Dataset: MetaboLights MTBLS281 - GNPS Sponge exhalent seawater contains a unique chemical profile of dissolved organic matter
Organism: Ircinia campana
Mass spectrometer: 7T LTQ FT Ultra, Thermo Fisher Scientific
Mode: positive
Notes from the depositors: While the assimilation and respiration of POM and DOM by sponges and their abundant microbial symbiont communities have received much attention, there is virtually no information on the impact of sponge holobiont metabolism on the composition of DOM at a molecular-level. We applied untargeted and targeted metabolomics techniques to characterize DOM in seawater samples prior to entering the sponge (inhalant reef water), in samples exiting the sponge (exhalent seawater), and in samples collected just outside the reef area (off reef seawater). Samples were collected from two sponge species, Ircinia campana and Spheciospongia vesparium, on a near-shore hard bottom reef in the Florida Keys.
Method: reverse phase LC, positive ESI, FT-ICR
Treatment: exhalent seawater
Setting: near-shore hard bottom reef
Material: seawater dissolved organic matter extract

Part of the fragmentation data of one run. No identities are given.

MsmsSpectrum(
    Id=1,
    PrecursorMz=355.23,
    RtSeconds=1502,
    peakList=[(177.0742,31),(296.1704,9),(298.3418,8),(299.2072,22),(313.1923,100),(314.2269,37),(331.0969,29),(332.0806,12),(337.1628,37),(338.1934,15)]
)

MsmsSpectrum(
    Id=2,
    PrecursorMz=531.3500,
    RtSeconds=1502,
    peakList=[(331.1983,14),(367.2187,16),(393.2946,13),(463.3481,11),(471.3536,18),(487.4240,25),(503.1384,19),(513.1176,100),(516.0090,31),(517.0735,19)]
)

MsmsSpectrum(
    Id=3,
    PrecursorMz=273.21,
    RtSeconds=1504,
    peakList=[(199.0561,48),(212.9808,9),(214.1343,15),(217.0054,14),(228.1778,9),(241.0595,100),(245.1349,20),(255.2000,56),(256.1194,22),(259.0155,18)]
)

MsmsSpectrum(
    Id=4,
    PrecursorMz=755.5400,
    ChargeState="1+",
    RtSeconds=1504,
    peakList=[(328.0032,9),(572.5469,35),(595.3241,10),(609.6404,18),(641.6598,9),(695.2719,24),(696.4161,100),(719.1184,13),(737.1748,31),(738.0322,10)]
)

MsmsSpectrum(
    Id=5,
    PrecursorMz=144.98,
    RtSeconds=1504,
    peakList=[(59.9731,8),(72.9188,5),(74.0327,6),(85.0450,48),(86.0669,10),(87.1093,6),(87.9423,16),(98.9331,20),(102.9904,11),(126.9438,100)]
)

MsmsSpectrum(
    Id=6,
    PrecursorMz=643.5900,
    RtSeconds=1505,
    peakList=[(395.1088,39),(487.2791,31),(502.4166,39),(506.9796,30),(561.9351,39),(575.1582,58),(581.2466,25),(584.3218,100),(616.2277,32),(626.2296,29)]
)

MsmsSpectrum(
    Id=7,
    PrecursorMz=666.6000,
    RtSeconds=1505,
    peakList=[(282.8881,31),(447.3210,25),(477.5217,42),(545.2555,30),(598.7185,49),(608.3992,35),(609.4612,41),(639.1737,37),(647.8165,63),(648.3799,100)]
)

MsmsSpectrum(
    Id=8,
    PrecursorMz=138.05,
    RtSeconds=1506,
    peakList=[(68.9089,11),(94.8956,28),(95.9340,100),(96.8891,73),(105.9549,5),(109.9834,68),(110.9731,10),(120.0433,36),(120.9491,29)]
)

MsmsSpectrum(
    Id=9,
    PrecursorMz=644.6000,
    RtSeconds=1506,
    peakList=[(262.7755,30),(357.1073,26),(446.1456,29),(516.5399,47),(517.0525,25),(563.0283,36),(577.1505,24),(598.0484,27),(626.1525,54),(627.2650,100)]
)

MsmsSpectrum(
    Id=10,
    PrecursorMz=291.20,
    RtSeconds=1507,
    peakList=[(235.0434,100),(245.2045,4),(249.1944,3),(259.1230,42),(263.1554,5),(273.0839,24),(291.1974,12)]
)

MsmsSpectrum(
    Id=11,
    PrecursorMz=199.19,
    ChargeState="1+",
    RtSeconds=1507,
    peakList=[(95.0394,12),(108.1027,14),(110.0502,12),(113.9161,15),(122.1129,11),(139.1214,35),(140.0083,9),(170.8987,22),(181.0334,100),(181.9869,28)]
)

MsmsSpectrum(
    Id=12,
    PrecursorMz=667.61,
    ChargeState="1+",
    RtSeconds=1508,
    peakList=[(500.5427,41),(508.0619,33),(511.2316,59),(547.1333,34),(557.2418,54),(584.4467,52),(623.4049,37),(649.2476,100),(649.8044,35),(650.3577,40)]
)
